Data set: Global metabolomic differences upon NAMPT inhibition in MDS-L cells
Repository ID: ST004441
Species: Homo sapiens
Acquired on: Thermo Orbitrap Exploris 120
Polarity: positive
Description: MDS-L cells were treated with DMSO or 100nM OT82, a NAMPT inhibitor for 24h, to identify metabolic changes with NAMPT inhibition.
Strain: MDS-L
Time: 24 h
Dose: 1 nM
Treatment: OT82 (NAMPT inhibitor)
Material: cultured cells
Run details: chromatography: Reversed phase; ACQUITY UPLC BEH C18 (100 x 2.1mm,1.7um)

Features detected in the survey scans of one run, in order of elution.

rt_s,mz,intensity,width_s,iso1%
118,119.014,3.0e5,13,-
118,222.146,2.6e5,2,-
118,295.151,2.2e5,4,-
118,237.043,1.8e5,2,-
118,380.164,1.7e5,1,-
118,480.309,1.6e5,4,-
118,120.026,1.5e5,4,-
118,298.016,1.4e5,2,-
118,204.022,1.4e5,2,-
118,352.133,1.3e5,2,-
118,114.037,1.3e5,1,-
118,325.162,1.2e5,9,-
118,435.031,1.1e5,2,-
118,383.204,1.1e5,7,-
118,734.567,1.1e5,4,-
118,478.058,9.7e4,1,-
118,369.189,9.3e4,5,-
118,455.226,9.3e4,2,-
118,447.057,9.3e4,2,-
118,300.011,7.7e4,1,-
118,415.233,7.4e4,1,-
118,217.032,7.0e4,3,-
118,238.041,6.9e4,2,-
118,255.120,5.9e4,2,-
118,402.263,5.8e4,10,-
118,423.199,5.4e4,8,-
118,397.184,5.2e4,6,-
118,318.191,5.2e4,2,-
118,437.215,4.9e4,6,-
118,196.017,4.8e4,2,-
118,353.194,4.8e4,6,-
118,69.045,4.1e4,1,-
118,405.188,4.1e4,3,-
118,362.217,2.7e5,2,-
118,165.991,1.8e5,11,-
118,200.164,1.7e5,2,-
118,385.183,1.6e5,2,-
118,307.152,1.4e5,6,-
118,323.146,1.1e5,9,-
118,383.147,1.1e5,2,-
118,116.524,9.7e4,5,-
118,207.124,8.4e4,2,-
118,389.251,8.3e4,2,-
118,167.986,7.5e4,10,-
118,161.096,7.5e4,3,-
118,133.530,7.1e4,9,-
118,323.183,5.7e4,9,-
118,328.212,5.0e4,2,-
118,411.200,4.5e4,4,-
118,213.076,4.4e4,6,-
118,439.231,4.2e4,3,-
119,327.180,1.5e5,3,-
119,305.136,1.1e5,5,-
119,198.185,1.1e5,1,-
119,87.081,1.1e5,4,-
119,135.081,9.7e4,2,-
119,494.324,6.9e4,3,-
119,215.128,6.0e4,5,-
119,407.204,5.6e4,8,-
119,387.274,2.8e5,2,-
119,405.285,1.9e5,2,-
119,390.248,1.4e5,2,-
119,199.180,1.0e5,8,-
119,443.241,7.3e4,1,-
119,349.162,7.3e4,7,-
119,289.249,6.8e4,1,-
119,318.228,6.5e4,2,-
119,879.316,5.1e4,2,-
119,421.183,4.7e4,6,-
119,369.264,4.3e4,1,-
119,358.222,4.2e4,5,-
119,207.018,4.4e5,11,-
119,130.522,3.1e5,12,-
119,171.149,2.9e5,17,-
119,221.115,1.9e5,6,-
119,200.237,1.6e5,2,-
119,253.144,8.7e4,6,-
119,237.149,8.5e4,5,-
119,297.168,8.2e4,6,-
119,379.173,7.8e4,9,-
119,197.117,6.7e4,8,-
119,735.574,6.5e4,11,-
119,199.133,5.5e4,3,-
119,113.096,5.4e4,3,-
119,418.748,5.3e4,2,-
119,393.329,5.1e4,2,-
119,402.249,4.2e4,1,-
119,199.130,3.1e5,2,-
119,400.764,2.2e5,9,-
119,448.291,2.0e5,12,-
119,304.285,1.0e5,2,-
119,422.311,8.6e4,2,-
119,319.152,6.3e4,7,-
119,330.228,6.1e4,7,-
119,223.133,5.3e4,5,-
119,379.209,5.1e4,5,-
119,274.201,5.1e4,1,-
119,140.041,4.3e4,2,-
120,244.263,4.1e5,2,15
120,90.008,1.8e5,2,-
120,251.125,1.5e5,4,-
120,315.178,1.3e5,2,-
120,443.233,1.0e5,1,-
120,183.988,7.7e4,6,-
120,108.023,6.7e4,11,-
120,413.266,8.7e4,9,-
120,255.159,7.8e4,6,-
120,363.178,7.4e4,9,-
120,437.178,7.2e4,4,-
120,257.172,7.1e4,1,-
120,185.997,4.1e4,2,-
120,399.764,4.3e5,11,46
120,401.266,1.4e5,10,-
120,309.167,8.7e4,12,-
120,239.164,8.2e4,6,-
120,351.178,8.1e4,11,-
120,241.144,7.6e4,9,-
120,453.188,5.2e4,2,-
120,773.589,4.9e4,7,-
120,179.143,3.8e4,2,-
120,272.295,2.7e5,2,-
120,705.583,2.4e5,11,-
120,544.340,2.2e5,3,-
120,214.253,2.1e5,4,-
120,277.141,1.4e5,6,-
120,393.740,1.3e5,13,-
120,391.284,1.2e5,9,-
120,321.167,9.1e4,5,-
120,298.274,8.6e4,2,-
120,344.243,5.2e4,3,-
120,337.199,4.6e4,5,-
121,302.115,3.9e5,1,-
121,257.057,3.6e5,2,-
121,186.131,3.1e5,9,-
121,274.084,2.5e5,1,-
121,213.110,2.3e5,2,-
121,320.066,1.9e5,1,-
121,276.269,1.1e5,2,-
121,794.606,8.8e4,12,-
121,716.560,8.5e4,12,-
121,295.013,7.9e4,1,-
121,191.104,7.1e4,2,-
121,341.196,4.7e4,3,-
121,250.149,4.3e4,2,-
121,286.274,4.1e4,2,-
121,346.259,3.7e4,3,-
121,423.235,3.5e4,2,-
121,381.188,2.8e5,3,19
121,151.112,2.3e5,5,-
121,706.539,2.3e5,12,-
121,169.122,1.8e5,4,-
121,446.239,1.2e5,3,-
121,286.201,8.6e4,4,-
121,133.101,8.3e4,3,-
121,376.233,7.8e4,5,-
121,227.201,7.4e4,3,-
121,300.217,6.5e4,6,-
121,812.673,6.1e4,6,-
121,316.212,6.1e4,5,-
121,719.579,5.0e4,2,-
121,193.120,4.3e5,2,-
121,153.127,1.4e5,2,-
121,370.295,1.3e5,2,-
121,258.170,1.1e5,3,-
121,369.225,7.4e4,8,-
121,197.154,7.3e4,9,-
121,243.159,5.9e4,2,-
121,233.115,5.9e4,3,-
121,226.012,5.5e4,9,-
121,313.163,4.8e4,4,-
121,441.189,4.5e4,6,-
121,399.199,4.3e4,3,-
121,236.162,3.2e5,2,-
121,209.154,2.9e5,4,-
121,227.164,2.7e5,2,-
121,99.081,2.7e5,3,-
121,214.180,2.6e5,2,-
121,171.138,1.4e5,3,-
121,474.270,1.1e5,2,-
121,772.586,1.0e5,11,-
121,293.172,1.0e5,8,-
121,253.180,7.5e4,5,-
121,393.188,6.6e4,8,-
121,447.293,5.7e4,2,-
121,377.193,5.3e4,5,-
121,404.264,5.2e4,2,-
121,442.338,5.1e4,1,-
121,360.238,5.0e4,4,-
121,438.298,4.2e4,1,-
121,334.223,3.9e4,1,-
122,451.194,3.8e5,3,25
122,759.573,2.7e5,13,-
122,184.073,8.2e4,13,-
122,125.096,7.9e4,3,-
122,339.178,7.5e4,2,-
122,706.595,6.9e4,13,-
122,718.539,5.9e4,8,-
122,144.138,5.5e4,2,-
122,690.544,5.4e4,6,-
122,383.259,4.3e4,4,-
122,753.562,4.1e4,3,-
122,789.620,4.0e4,4,-
122,319.188,3.9e4,3,-
122,795.610,3.9e4,5,-
122,325.201,3.7e4,3,-
122,297.169,3.1e4,2,-
122,263.125,3.6e5,4,14
122,810.602,2.3e5,13,-
122,235.130,2.0e5,3,-
122,258.206,1.8e5,3,-
122,302.284,1.3e5,2,-
122,768.590,1.3e5,12,-
122,811.669,1.1e5,11,-
122,318.300,1.1e5,2,-
122,351.214,1.1e5,12,-
122,731.607,1.1e5,10,49
122,246.152,8.9e4,1,-
122,834.602,6.7e4,11,-
122,744.555,6.1e4,12,-
122,277.216,4.5e4,1,-
122,354.932,4.4e4,3,-
122,748.529,4.3e4,4,-
122,405.188,4.2e4,1,-
122,316.248,4.0e4,3,-
122,213.076,3.2e4,4,-
122,258.279,4.1e5,2,12
122,313.237,2.9e5,2,20
122,213.142,1.9e5,9,-
122,322.186,1.8e5,2,-
122,240.232,1.6e5,2,-
122,213.600,1.6e5,2,-
122,813.685,1.3e5,10,-
122,329.316,1.3e5,2,-
122,195.138,1.2e5,8,-
122,277.128,1.2e5,2,-
122,375.212,9.8e4,2,-
122,381.252,8.0e4,2,-
122,279.193,7.9e4,3,-
122,335.183,7.3e4,7,-
122,333.167,5.4e4,4,-
122,341.262,4.4e4,4,-
122,328.248,4.1e4,5,-
122,405.225,3.8e4,2,-
122,67.042,3.8e4,2,-
123,726.561,2.4e5,11,-
123,405.285,1.8e5,2,-
123,327.142,1.7e5,2,-
123,747.574,1.2e5,14,-
123,200.074,1.1e5,2,-
123,707.542,1.0e5,10,-
123,350.217,8.5e4,1,-
123,439.231,6.2e4,4,-
123,341.157,6.1e4,2,-
123,744.591,6.1e4,6,-
123,316.285,5.8e4,1,-
123,237.149,5.6e4,6,-
123,234.114,5.2e4,1,-
123,239.201,5.0e4,6,-
123,388.269,3.5e4,4,-
123,228.269,4.3e5,3,15
123,113.071,3.1e5,1,-
123,768.553,1.0e5,9,38
123,785.589,9.9e4,11,-
123,397.325,7.8e4,11,-
123,355.277,5.1e4,3,-
123,418.280,5.1e4,2,-
123,355.211,4.8e4,3,-
123,480.345,4.5e4,1,-
123,720.555,4.3e4,2,-
123,425.252,2.9e4,2,-
123,730.538,2.9e4,2,-
123,300.290,3.9e5,2,23
123,395.204,3.7e5,3,23
123,352.793,1.4e5,11,-
123,291.157,8.5e4,11,-
123,199.169,6.3e4,3,-
123,742.575,5.1e4,6,-
123,172.006,4.8e4,5,-
123,286.238,4.4e4,2,-
123,225.185,3.6e4,3,-
123,808.585,3.8e5,12,-
123,348.326,1.7e5,3,-
123,270.316,1.5e5,2,-
123,211.133,1.4e5,7,-
123,282.279,1.1e5,1,-
123,347.183,6.6e4,5,-
123,314.233,5.2e4,3,-
123,790.576,4.4e4,4,-
123,835.605,4.2e4,1,-
123,275.162,3.8e4,2,-
123,273.146,3.8e4,2,-
124,465.210,1.1e5,2,-
124,385.183,9.9e4,2,-
124,247.130,8.1e4,2,-
124,257.173,7.4e4,5,-
124,306.895,6.9e4,8,-
124,270.206,6.2e4,2,-
124,149.023,5.1e4,2,-
124,717.563,4.8e4,11,-
124,269.175,4.8e4,5,-
124,421.265,4.6e4,4,-
124,307.188,4.4e4,5,-
124,431.756,4.3e4,3,-
124,719.578,4.1e4,2,-
124,822.524,3.7e4,3,-
124,317.172,3.5e4,2,-
124,792.554,3.0e4,2,-
124,158.154,3.9e5,1,-
124,374.327,1.7e5,2,-
124,746.606,1.3e5,13,-
124,469.147,1.1e5,1,-
124,136.022,1.1e5,4,-
124,69.070,9.3e4,2,-
124,349.199,7.4e4,9,-
124,163.075,7.0e4,2,-
124,265.178,5.9e4,2,-
124,346.311,5.2e4,2,-
124,421.220,5.2e4,5,-
124,740.558,4.6e4,4,-
124,322.259,4.6e4,3,-
124,199.131,4.1e4,2,-
124,277.177,3.4e4,2,-
124,372.311,3.7e5,2,27
124,312.290,2.1e5,2,-
124,265.141,1.2e5,6,-
124,223.169,1.2e5,5,-
124,113.071,4.1e5,2,-
124,316.321,3.1e5,2,-
124,273.254,1.2e5,3,-
125,272.295,1.8e5,4,-
125,272.222,1.6e5,2,-
125,76.200,1.1e5,1,-
125,183.988,9.3e4,10,-
125,254.211,9.0e4,2,-
125,767.542,6.1e4,10,-
125,500.379,5.9e4,2,-
125,212.237,4.0e5,2,-
125,249.146,3.2e5,2,16
125,407.756,2.9e5,10,-
125,159.969,2.6e5,21,-
125,784.586,1.9e5,12,-
125,211.169,1.7e5,2,-
125,242.284,1.7e5,3,-
125,294.865,1.5e5,2,-
125,193.159,1.3e5,3,-
125,352.898,1.2e5,5,-
125,84.081,1.2e5,2,-
125,643.569,1.2e5,1,-
125,152.995,1.2e5,15,-
125,406.748,1.1e5,7,-
125,218.920,1.0e5,7,-
125,155.994,9.2e4,6,-
125,101.035,9.1e4,1,-
125,653.598,7.6e4,1,-
125,335.219,7.5e4,13,-
125,807.572,7.3e4,6,-
125,394.242,7.0e4,6,-
125,221.154,6.8e4,11,-
125,136.062,6.6e4,4,-
125,239.128,5.1e4,2,-
125,114.965,4.5e4,2,-
125,281.248,4.5e4,3,-
125,191.164,2.6e5,2,-
125,746.571,2.6e5,12,-
125,258.279,2.6e5,2,-
125,158.964,2.6e5,4,-
125,255.159,2.0e5,2,-
125,139.112,1.5e5,2,-
125,88.076,1.4e5,4,-
125,792.591,1.3e5,7,-
125,720.591,1.2e5,12,56
125,266.152,1.1e5,2,-
125,418.748,9.8e4,3,-
125,728.521,9.8e4,9,-
125,795.574,9.8e4,1,-
125,398.341,9.4e4,2,-
125,406.338,8.3e4,3,-
125,498.902,7.6e4,5,-
125,175.148,7.6e4,2,-
125,794.567,7.3e4,6,-
125,400.748,7.2e4,3,-
125,407.346,6.7e4,9,-
125,317.324,6.6e4,2,-
125,432.763,5.9e4,4,-
125,139.963,4.6e4,6,-
125,668.466,3.4e4,2,-
126,352.291,3.1e5,11,-
126,101.071,1.5e5,3,-
126,811.605,1.4e5,11,-
126,702.544,1.1e5,5,-
126,832.584,9.7e4,9,60
126,223.064,8.1e4,2,-
126,305.172,8.0e4,9,-
126,793.544,7.9e4,5,-
126,338.305,7.4e4,2,-
126,747.609,7.4e4,12,-
126,269.211,7.3e4,4,-
126,76.039,6.9e4,4,-
126,536.166,6.8e4,7,-
126,488.873,6.2e4,6,-
